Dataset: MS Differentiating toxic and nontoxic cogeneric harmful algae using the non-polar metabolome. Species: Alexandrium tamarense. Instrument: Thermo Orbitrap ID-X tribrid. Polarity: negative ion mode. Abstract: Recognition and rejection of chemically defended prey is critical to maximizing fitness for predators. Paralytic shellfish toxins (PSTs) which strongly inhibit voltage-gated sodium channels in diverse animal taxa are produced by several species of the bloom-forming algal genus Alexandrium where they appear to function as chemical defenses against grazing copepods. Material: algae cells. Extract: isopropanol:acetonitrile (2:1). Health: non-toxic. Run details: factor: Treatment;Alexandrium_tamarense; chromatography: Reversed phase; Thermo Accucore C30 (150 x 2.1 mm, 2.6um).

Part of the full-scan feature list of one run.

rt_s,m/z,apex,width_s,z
177,858.574,9.5e4,6,1
177,194.989,8.9e4,5,-
178,623.453,3.7e5,4,1
178,664.479,3.7e5,4,1
178,781.752,3.6e5,4,1
178,764.532,3.0e5,3,1
178,894.551,3.0e5,9,1
178,481.363,2.9e5,3,1
178,778.457,2.7e5,5,1
178,462.359,2.6e5,7,-
178,793.454,1.5e5,4,-
178,805.467,1.3e5,2,-
178,667.479,1.2e5,6,-
178,654.450,1.2e5,3,-
178,677.434,1.2e5,3,-
178,936.606,1.2e5,4,-
178,749.452,1.1e5,4,-
178,888.584,1.0e5,3,-
178,850.569,9.4e4,5,-
178,667.396,3.5e5,3,1
178,883.483,3.5e5,3,1
178,1000.556,1.4e5,6,-
178,867.559,1.1e5,6,-
178,686.477,1.1e5,5,-
178,1312.909,1.0e5,17,-
178,487.020,9.5e4,6,-
178,677.381,9.1e4,3,-
179,830.470,4.3e5,2,-
179,926.601,4.0e5,4,1
179,769.465,3.0e5,4,1
179,814.548,2.3e5,4,1
179,827.496,2.2e5,4,1
179,1610.995,1.8e5,2,1
179,787.522,1.3e5,4,-
179,1209.661,1.0e5,3,-
179,873.709,9.7e4,3,-
179,1050.690,9.7e4,3,-
179,743.449,9.6e4,6,-
179,955.648,9.1e4,6,-
179,696.506,4.7e5,5,1
179,668.511,1.8e5,4,1
179,910.492,1.2e5,4,-
179,1609.994,1.1e5,3,-
179,810.486,9.2e4,4,-
180,856.485,2.5e5,3,1
180,618.458,2.3e5,3,1
180,461.364,1.2e5,3,-
180,301.217,1.0e5,4,-
180,1701.981,9.3e4,3,1
180,826.534,9.0e4,4,-
180,695.510,5.4e5,7,1
180,796.559,2.6e5,5,1
180,346.177,1.7e5,4,-
180,828.518,1.6e5,4,-
180,920.611,1.4e5,9,1
180,956.651,9.7e4,5,-
181,773.500,5.3e5,8,1
181,1732.013,4.4e5,3,1
181,793.490,1.7e5,3,-
181,173.436,1.5e5,6,-
181,1052.537,1.5e5,2,-
181,905.471,1.2e5,5,-
181,741.495,1.1e5,4,-
181,883.627,1.0e5,6,-
181,742.498,8.9e4,3,-
181,835.501,5.3e5,4,1
181,689.463,4.7e5,9,1
181,940.513,3.1e5,3,1
181,898.573,1.6e5,5,-
181,941.517,1.2e5,3,-
181,866.495,9.4e4,3,-
182,1771.113,3.5e5,2,1
182,517.267,1.4e5,3,-
182,671.428,1.2e5,8,-
182,1769.103,1.0e5,2,1
182,465.018,1.0e5,13,-
183,1005.502,1.5e5,4,1
183,826.570,1.2e5,4,-
183,1051.255,1.2e5,3,-
183,1871.140,1.1e5,3,-
183,1062.926,9.8e4,18,-
183,1869.134,9.6e4,3,-
183,1044.604,2.3e5,4,1
183,897.570,2.2e5,5,-
183,1212.916,1.9e5,17,-
183,373.010,1.4e5,8,-
184,1005.580,5.4e5,5,1
184,846.574,3.8e5,4,1
184,966.587,1.4e5,3,1
184,859.546,1.3e5,6,1
184,735.469,1.1e5,3,-
184,539.481,8.9e4,6,-
184,573.319,2.1e5,2,-
184,831.527,1.7e5,5,1
184,931.689,1.4e5,4,1
184,341.004,1.4e5,9,-
184,305.023,1.1e5,9,-
184,627.401,9.9e4,6,-
184,785.485,8.8e4,4,1
185,883.483,3.5e5,3,1
185,781.478,3.3e5,3,1
185,832.513,3.2e5,3,1
185,666.495,2.7e5,4,1
185,673.468,2.6e5,9,-
185,791.495,2.1e5,4,1
185,725.439,2.1e5,3,-
185,308.998,1.7e5,6,-
185,291.008,1.5e5,8,-
185,727.454,1.5e5,4,1
185,550.413,1.4e5,3,-
185,764.436,1.4e5,3,-
185,621.391,1.2e5,3,-
185,741.434,1.2e5,4,-
185,351.008,1.0e5,17,-
185,1765.951,9.3e4,14,-
185,673.408,9.1e4,3,-
185,792.473,3.2e5,3,1
185,832.476,2.6e5,3,-
185,704.495,2.4e5,4,1
185,804.481,2.3e5,2,1
185,663.401,2.0e5,3,1
185,668.466,1.9e5,3,-
185,881.575,1.8e5,4,-
185,502.355,1.8e5,3,-
185,695.428,1.5e5,3,-
185,985.483,1.4e5,3,1
185,737.439,1.4e5,3,-
185,479.091,1.4e5,5,-
185,384.189,1.3e5,3,-
185,1774.129,1.2e5,6,-
185,1687.092,1.1e5,2,1
185,951.550,1.1e5,5,1
185,537.018,1.1e5,8,-
185,716.486,1.0e5,3,-
185,736.514,9.4e4,2,-
185,213.015,9.2e4,5,-
186,700.493,2.5e5,5,-
186,632.489,2.1e5,3,-
186,669.404,1.9e5,5,-
186,848.505,1.8e5,4,1
186,1000.556,1.6e5,5,1
186,927.617,1.6e5,5,-
186,753.471,1.5e5,8,1
186,387.026,1.3e5,8,-
186,323.013,1.3e5,9,-
186,1016.551,1.3e5,3,-
186,800.450,1.2e5,3,-
186,846.491,1.2e5,3,-
186,953.495,1.1e5,3,-
186,226.995,1.0e5,10,-
186,664.516,9.8e4,5,-
186,709.407,9.2e4,5,-
186,723.459,9.2e4,3,-
186,609.400,8.9e4,4,-
186,1543.056,4.4e5,3,1
186,283.265,3.0e5,4,-
186,855.595,2.7e5,4,1
186,858.501,2.2e5,4,1
186,772.455,1.7e5,3,1
186,979.544,1.5e5,4,1
186,674.429,1.5e5,3,-
186,969.524,1.5e5,5,-
186,192.989,1.3e5,11,-
186,1579.133,1.2e5,3,-
186,965.529,1.2e5,5,1
186,636.520,1.1e5,3,-
186,419.032,9.9e4,7,-
186,729.516,9.7e4,6,-
186,721.407,9.6e4,3,-
186,473.005,9.1e4,18,-
186,702.472,9.0e4,4,-
187,987.535,3.3e5,4,1
187,897.643,2.5e5,3,1
187,896.517,2.3e5,3,1
187,744.460,2.0e5,4,-
187,703.456,2.0e5,5,1
187,1003.529,1.9e5,4,1
187,970.527,1.8e5,3,-
187,795.505,1.5e5,2,1
187,685.443,1.4e5,3,-
187,866.556,1.3e5,6,-
187,1708.173,1.3e5,3,1
187,834.607,1.2e5,3,-
187,358.994,1.2e5,8,-
187,674.472,1.2e5,10,-
187,1592.015,1.1e5,2,-
187,878.517,1.0e5,5,-
187,583.038,9.4e4,7,-
187,664.479,9.1e4,7,-
188,696.542,4.5e5,5,1
188,1253.773,2.0e5,3,1
188,944.572,1.9e5,5,1
188,973.512,1.7e5,3,-
188,750.514,1.7e5,4,1
188,391.001,1.6e5,12,-
188,991.501,1.2e5,3,-
188,867.510,1.1e5,3,-
188,663.448,1.0e5,7,-
188,869.505,1.0e5,6,-
188,701.496,1.0e5,4,-
188,830.497,9.5e4,4,-
188,941.505,9.4e4,3,-
188,963.548,9.1e4,5,-
188,776.486,1.3e5,3,-
188,829.512,1.3e5,3,-
188,538.376,1.1e5,6,-
188,250.995,9.0e4,11,-
188,471.400,9.0e4,3,-
189,1663.094,1.4e5,3,1
189,1612.006,1.0e5,3,-
189,920.647,9.4e4,3,-
189,768.527,1.6e5,5,1
189,615.463,1.5e5,4,1
189,741.472,1.4e5,4,-
189,975.533,1.3e5,8,-
189,598.432,1.0e5,4,-
190,1559.980,4.3e5,3,1
190,879.503,3.1e5,4,1
190,1131.667,2.7e5,3,1
190,693.418,2.4e5,4,1
190,1595.054,2.2e5,2,1
190,1055.596,2.0e5,5,1
190,231.932,1.3e5,5,-
190,790.498,1.3e5,4,-
190,881.470,1.1e5,2,-
190,742.475,1.1e5,3,-
190,869.588,1.0e5,4,-
190,1609.997,9.9e4,2,-
190,1577.959,9.7e4,2,-
190,1585.049,9.4e4,2,1
190,431.016,9.2e4,5,-
190,831.455,5.1e5,3,1
190,1527.943,3.5e5,3,1
190,409.311,1.9e5,4,1
190,345.104,1.4e5,7,-
190,741.495,1.2e5,6,1
190,776.553,1.1e5,3,-
190,495.370,1.0e5,3,-
191,911.586,3.3e5,4,1
191,950.531,1.1e5,5,1
191,807.483,4.5e5,3,1
191,1143.633,3.8e5,4,1
191,931.489,3.1e5,3,-
191,665.463,1.6e5,4,1
191,711.505,1.5e5,7,1
191,656.466,1.4e5,2,-
191,1590.025,1.4e5,2,-
191,981.580,1.2e5,3,-
191,887.532,1.1e5,3,-
191,1466.973,8.9e4,7,-
192,858.574,4.4e5,3,1
192,769.464,3.4e5,5,1
192,485.433,2.1e5,4,1
192,717.495,1.6e5,6,1
192,595.411,1.5e5,7,1
193,816.481,3.7e5,3,-
193,1635.065,3.2e5,3,1
193,239.060,2.1e5,3,-
193,313.079,8.8e4,4,-
193,1689.110,5.0e5,3,1
193,1065.271,1.5e5,3,-
193,173.436,1.1e5,11,-
193,1915.199,1.1e5,3,1
194,869.611,1.9e5,4,1
194,856.566,1.1e5,4,1
194,460.331,9.1e4,4,-
194,906.567,5.5e5,3,1
194,788.486,4.3e5,4,1
194,832.512,1.4e5,4,1
195,505.333,1.1e5,3,1
195,860.544,1.0e5,4,-
195,818.496,3.4e5,4,1
195,459.327,2.5e5,4,-
195,401.005,1.1e5,3,-
196,1034.525,2.1e5,3,1
196,772.491,1.9e5,5,-
197,756.542,2.5e5,4,1
197,791.488,2.3e5,6,1
197,1639.094,1.3e5,4,1
197,411.384,1.1e5,8,-
197,691.456,8.8e4,5,-
198,790.548,1.4e5,5,1
198,830.495,9.7e4,4,-
198,809.963,8.9e4,5,-
199,718.511,2.8e5,6,1
199,706.511,1.5e5,6,1
199,757.534,1.3e5,4,1
199,1422.993,1.1e5,4,1
199,519.027,9.2e4,14,-
199,609.427,9.0e4,6,1
199,823.244,8.9e4,5,-
199,650.500,1.6e5,4,-
199,760.558,1.4e5,5,1
199,1656.117,1.1e5,3,1
200,789.483,3.5e5,4,1
200,695.434,1.5e5,4,-
200,549.433,1.1e5,3,-
200,241.011,1.1e5,11,-
200,876.585,1.0e5,4,-
200,930.542,9.6e4,6,1
200,860.590,3.2e5,5,-
200,779.487,1.5e5,4,1
200,634.505,1.5e5,4,1
200,1017.545,1.1e5,5,1
200,934.627,9.2e4,3,-
200,952.538,9.2e4,3,-
201,835.483,1.7e5,3,-
201,665.519,1.0e5,4,-
201,933.539,9.9e4,2,-
201,821.553,9.8e4,5,1
201,226.995,9.8e4,8,-
201,955.564,4.0e5,5,1
201,985.519,3.2e5,6,1
201,748.498,3.1e5,3,1
201,625.422,2.6e5,5,1
201,259.002,1.4e5,9,-
201,710.558,1.2e5,5,-
201,979.545,9.5e4,6,-
201,194.989,9.0e4,9,-
201,1062.926,8.8e4,8,-
201,318.982,8.8e4,9,-
202,890.600,3.6e5,4,1
202,670.482,2.2e5,3,1
202,1559.066,2.1e5,3,1
202,355.019,1.6e5,10,-
202,1001.514,3.2e5,4,1
203,1095.633,5.3e5,4,1
203,823.477,1.7e5,4,1
203,1019.614,1.7e5,4,1
203,923.476,1.3e5,3,-
203,1598.994,1.2e5,2,-
203,874.605,1.1e5,17,-
203,515.426,1.1e5,4,-
203,755.487,1.1e5,3,-
203,753.471,1.0e5,7,-
203,842.460,9.7e4,4,-
204,1576.009,4.5e5,3,1
204,981.580,4.5e5,4,1
204,887.426,1.9e5,3,1
204,231.932,1.7e5,4,-
204,437.023,1.2e5,32,-
204,901.494,1.1e5,4,-
204,965.529,1.1e5,6,1
204,513.020,8.8e4,5,-
204,863.564,3.3e5,4,1
204,949.534,2.9e5,4,1
204,971.554,1.8e5,4,1
204,579.416,1.6e5,3,-
204,455.014,1.3e5,10,-
204,1265.983,1.1e5,9,-
204,847.569,8.9e4,4,-
205,458.397,4.3e5,4,1
205,509.395,4.1e5,5,1
205,159.975,3.5e5,5,-
205,1006.578,1.7e5,3,-
205,345.104,1.4e5,7,-
205,683.419,1.3e5,5,-
205,358.994,1.1e5,11,-
205,1047.893,1.0e5,3,-
205,1016.551,1.0e5,2,-
205,800.485,9.5e4,4,1
205,553.391,8.9e4,3,-
205,756.542,8.9e4,3,-
205,792.563,3.2e5,3,1
205,793.511,3.0e5,4,1
205,993.664,2.1e5,4,1
205,156.981,1.9e5,5,-
205,773.500,1.9e5,4,1
205,1010.855,1.6e5,3,1
205,811.464,1.6e5,2,-
205,689.463,1.5e5,3,-
205,778.493,1.2e5,3,-
205,337.029,1.1e5,8,-
205,573.419,1.0e5,2,-
205,1237.695,9.0e4,3,-
205,433.012,8.8e4,9,-
206,792.527,4.4e5,4,1
206,602.446,3.4e5,3,-
206,533.389,2.0e5,3,-
206,672.488,1.9e5,4,1
206,888.571,1.9e5,4,-
206,654.487,1.9e5,2,-
206,822.537,1.3e5,6,-
206,878.600,1.2e5,4,1
206,680.430,1.1e5,4,-
206,283.001,9.5e4,31,-
206,846.528,9.2e4,5,-
206,804.563,1.4e5,3,1
207,868.595,3.5e5,5,1
207,851.564,2.7e5,5,1
207,1553.991,2.3e5,3,1
207,834.474,4.5e5,7,-
207,809.490,2.3e5,6,-
207,1157.719,2.3e5,5,1
207,1385.001,1.9e5,2,-
207,1580.007,1.5e5,4,1
207,1537.049,1.1e5,6,1
207,870.546,1.0e5,3,-
207,889.574,9.0e4,3,-
208,865.408,4.7e5,5,1
